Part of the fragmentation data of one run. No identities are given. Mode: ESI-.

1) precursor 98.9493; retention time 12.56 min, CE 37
50-100%: 98.949
0-5%: 82.954

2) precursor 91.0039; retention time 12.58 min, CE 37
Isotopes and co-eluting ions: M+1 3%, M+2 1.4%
50-100%: 61.824 72.583
20-50%: 55.386 73.598 80.812 83.988

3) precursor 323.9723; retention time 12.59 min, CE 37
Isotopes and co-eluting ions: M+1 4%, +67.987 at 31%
50-100%: 126.905
5-20%: 71.984 251.951
0-5%: 71.981 165.890

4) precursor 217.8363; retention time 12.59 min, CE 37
50-100%: 126.905 217.837
5-20%: 71.700
0-5%: 52.973 71.696 72.658 187.510 193.626

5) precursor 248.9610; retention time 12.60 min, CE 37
50-100%: 98.949
5-20%: 112.986 126.905

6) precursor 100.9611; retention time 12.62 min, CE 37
50-100%: 84.951

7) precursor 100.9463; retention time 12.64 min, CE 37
50-100%: 100.946
0-5%: 84.951

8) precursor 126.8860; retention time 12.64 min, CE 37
50-100%: 126.905

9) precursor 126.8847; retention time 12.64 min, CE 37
50-100%: 126.905
0-5%: 127.049

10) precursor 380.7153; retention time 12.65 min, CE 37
50-100%: 126.905
5-20%: 380.716

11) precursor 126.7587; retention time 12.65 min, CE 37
50-100%: 126.905

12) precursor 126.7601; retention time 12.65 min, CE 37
50-100%: 126.905
0-5%: 127.049

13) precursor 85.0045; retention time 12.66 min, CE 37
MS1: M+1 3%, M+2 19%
50-100%: 85.005
20-50%: 71.594
5-20%: 51.874 52.367 63.118 71.591 73.045

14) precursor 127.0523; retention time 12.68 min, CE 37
50-100%: 126.905

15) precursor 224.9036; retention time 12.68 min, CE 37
50-100%: 126.905

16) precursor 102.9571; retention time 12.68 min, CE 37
50-100%: 59.014
0-5%: 67.489

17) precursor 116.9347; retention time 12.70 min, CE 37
50-100%: 116.935
20-50%: 73.030
0-5%: 99.009

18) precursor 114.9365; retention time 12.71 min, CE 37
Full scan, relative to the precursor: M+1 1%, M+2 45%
50-100%: 114.937
0-5%: 67.844 69.470 72.387 78.275 96.647 104.041

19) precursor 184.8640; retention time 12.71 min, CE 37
50-100%: 126.905
20-50%: 184.864
0-5%: 97.815 130.872 156.329

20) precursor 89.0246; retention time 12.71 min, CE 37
50-100%: 89.025
20-50%: 51.143 56.995 60.905

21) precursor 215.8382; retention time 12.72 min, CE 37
50-100%: 215.838
20-50%: 126.905
0-5%: 61.483 63.514 72.430 77.266 93.734 95.495 131.478 152.473 156.526 175.437 192.353

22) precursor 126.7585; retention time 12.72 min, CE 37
50-100%: 126.905
0-5%: 127.050

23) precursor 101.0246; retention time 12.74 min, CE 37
50-100%: 84.951

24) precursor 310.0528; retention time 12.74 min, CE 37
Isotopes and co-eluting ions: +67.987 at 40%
50-100%: 102.056 126.905
20-50%: 170.044 174.078
5-20%: 252.153

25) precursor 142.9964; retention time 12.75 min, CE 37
50-100%: 75.009
5-20%: 61.506 61.768 70.729 73.477 79.622 84.638 96.716 108.714

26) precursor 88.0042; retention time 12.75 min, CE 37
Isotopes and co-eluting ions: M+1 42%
50-100%: 71.871 79.659
20-50%: 51.424 77.363

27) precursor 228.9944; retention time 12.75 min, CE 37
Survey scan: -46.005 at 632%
50-100%: 73.510 155.270

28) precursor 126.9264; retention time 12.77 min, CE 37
50-100%: 126.905
0-5%: 127.050

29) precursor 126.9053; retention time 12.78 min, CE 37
50-100%: 126.905

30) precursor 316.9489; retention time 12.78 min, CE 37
50-100%: 112.986 126.905
5-20%: 257.823

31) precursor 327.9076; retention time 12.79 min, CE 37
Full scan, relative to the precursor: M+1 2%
50-100%: 126.905

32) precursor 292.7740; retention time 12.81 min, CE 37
50-100%: 126.905
20-50%: 292.774
0-5%: 110.954 259.820

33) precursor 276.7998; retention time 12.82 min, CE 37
50-100%: 126.905 276.800

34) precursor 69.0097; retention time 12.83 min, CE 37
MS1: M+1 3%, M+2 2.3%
50-100%: 69.010
20-50%: 63.765
5-20%: 60.940 64.382 64.461

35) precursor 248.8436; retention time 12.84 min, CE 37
50-100%: 98.949
5-20%: 126.905 248.844
0-5%: 112.986

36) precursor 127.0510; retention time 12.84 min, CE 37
50-100%: 126.905
0-5%: 127.049

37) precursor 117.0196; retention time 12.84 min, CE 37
50-100%: 73.030
5-20%: 117.020

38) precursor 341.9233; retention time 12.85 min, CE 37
50-100%: 126.905
0-5%: 72.439 72.443 82.294 109.536 121.382 175.573 233.449 268.535 281.272 288.160

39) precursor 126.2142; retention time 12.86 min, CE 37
50-100%: 72.427 94.219 99.114 126.211
20-50%: 54.012 58.206 69.892

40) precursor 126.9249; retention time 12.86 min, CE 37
50-100%: 126.905
0-5%: 127.049

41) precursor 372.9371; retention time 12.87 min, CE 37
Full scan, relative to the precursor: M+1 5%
50-100%: 126.905
0-5%: 72.043

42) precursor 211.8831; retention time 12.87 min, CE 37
50-100%: 126.906
5-20%: 211.883
0-5%: 74.075 80.013

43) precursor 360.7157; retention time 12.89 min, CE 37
50-100%: 126.905 360.716
5-20%: 204.238 242.733

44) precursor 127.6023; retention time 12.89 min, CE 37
50-100%: 69.450 93.089 124.533

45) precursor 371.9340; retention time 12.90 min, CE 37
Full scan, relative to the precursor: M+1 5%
50-100%: 126.905

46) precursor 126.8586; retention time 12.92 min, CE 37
50-100%: 126.905

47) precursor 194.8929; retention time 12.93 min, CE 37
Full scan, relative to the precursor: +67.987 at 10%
50-100%: 126.905
0-5%: 194.893

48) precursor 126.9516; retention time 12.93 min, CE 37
50-100%: 126.905
0-5%: 127.052

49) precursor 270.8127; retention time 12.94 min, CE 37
50-100%: 126.905

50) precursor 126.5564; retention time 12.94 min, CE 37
50-100%: 126.905

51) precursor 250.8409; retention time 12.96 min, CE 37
50-100%: 100.946
5-20%: 126.905 250.841

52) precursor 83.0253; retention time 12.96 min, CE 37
50-100%: 83.025
5-20%: 53.550

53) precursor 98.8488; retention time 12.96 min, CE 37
50-100%: 82.954

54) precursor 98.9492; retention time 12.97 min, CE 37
50-100%: 98.949
0-5%: 82.954

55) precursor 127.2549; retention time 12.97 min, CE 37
50-100%: 126.905
0-5%: 127.049

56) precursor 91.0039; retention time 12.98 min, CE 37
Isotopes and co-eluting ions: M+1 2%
50-100%: 54.248 57.574

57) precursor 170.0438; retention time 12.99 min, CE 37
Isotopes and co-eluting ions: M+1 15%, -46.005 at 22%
50-100%: 102.056
5-20%: 62.374 64.316 72.817 91.611 101.990 122.353
0-5%: 51.141 55.639 63.121

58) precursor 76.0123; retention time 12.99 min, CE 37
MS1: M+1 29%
50-100%: 76.012
5-20%: 51.744

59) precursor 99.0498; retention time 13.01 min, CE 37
50-100%: 82.954

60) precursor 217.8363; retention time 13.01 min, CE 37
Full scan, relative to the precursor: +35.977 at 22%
50-100%: 126.905 217.837
0-5%: 54.936 186.168

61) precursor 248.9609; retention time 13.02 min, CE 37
50-100%: 98.949
5-20%: 112.986 126.905

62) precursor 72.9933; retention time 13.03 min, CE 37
50-100%: 72.993
20-50%: 55.884

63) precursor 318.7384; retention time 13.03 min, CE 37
50-100%: 318.739
20-50%: 126.905
0-5%: 164.077 313.952

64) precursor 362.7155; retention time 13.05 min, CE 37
50-100%: 126.905 362.716
5-20%: 52.099 63.548 72.391 74.313 239.966

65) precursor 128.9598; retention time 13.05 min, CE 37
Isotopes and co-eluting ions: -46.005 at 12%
50-100%: 66.555 67.108 80.650 101.107 113.997 114.532

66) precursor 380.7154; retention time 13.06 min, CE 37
50-100%: 126.905
5-20%: 380.716

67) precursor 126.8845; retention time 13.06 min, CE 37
50-100%: 126.905
0-5%: 127.049

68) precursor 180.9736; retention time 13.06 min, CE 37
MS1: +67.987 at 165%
50-100%: 112.986
20-50%: 50.899 58.684 59.014 64.227 66.565 67.275

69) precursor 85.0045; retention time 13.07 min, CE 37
50-100%: 70.848 85.005
5-20%: 54.536 57.132 64.493 80.074

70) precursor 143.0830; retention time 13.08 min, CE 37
50-100%: 75.009
5-20%: 74.930 88.482 92.210 114.595

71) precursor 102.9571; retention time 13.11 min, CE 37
50-100%: 59.014
0-5%: 72.908

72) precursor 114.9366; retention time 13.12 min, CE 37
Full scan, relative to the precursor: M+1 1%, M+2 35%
50-100%: 114.937
0-5%: 59.468 59.854 61.944 65.475 72.413

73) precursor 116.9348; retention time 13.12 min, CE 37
50-100%: 73.030 116.935
5-20%: 87.966

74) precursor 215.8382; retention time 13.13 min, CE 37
50-100%: 215.838
20-50%: 126.905
0-5%: 55.398 55.441 60.438 61.866 62.195 63.613 66.983 72.388 114.200 117.706

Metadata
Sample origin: Mus musculus
MS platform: Thermo Q Exactive Plus Orbitrap
Study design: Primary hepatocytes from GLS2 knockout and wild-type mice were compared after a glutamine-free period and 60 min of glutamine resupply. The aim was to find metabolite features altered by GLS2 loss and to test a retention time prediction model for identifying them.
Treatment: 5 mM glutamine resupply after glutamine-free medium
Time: 60 min after glutamine
Genotype: wild type
Material: primary hepatocytes
Sample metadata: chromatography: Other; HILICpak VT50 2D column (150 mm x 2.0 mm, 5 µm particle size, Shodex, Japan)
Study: GLS2KO vs WT mouse hepatocytes
Accession: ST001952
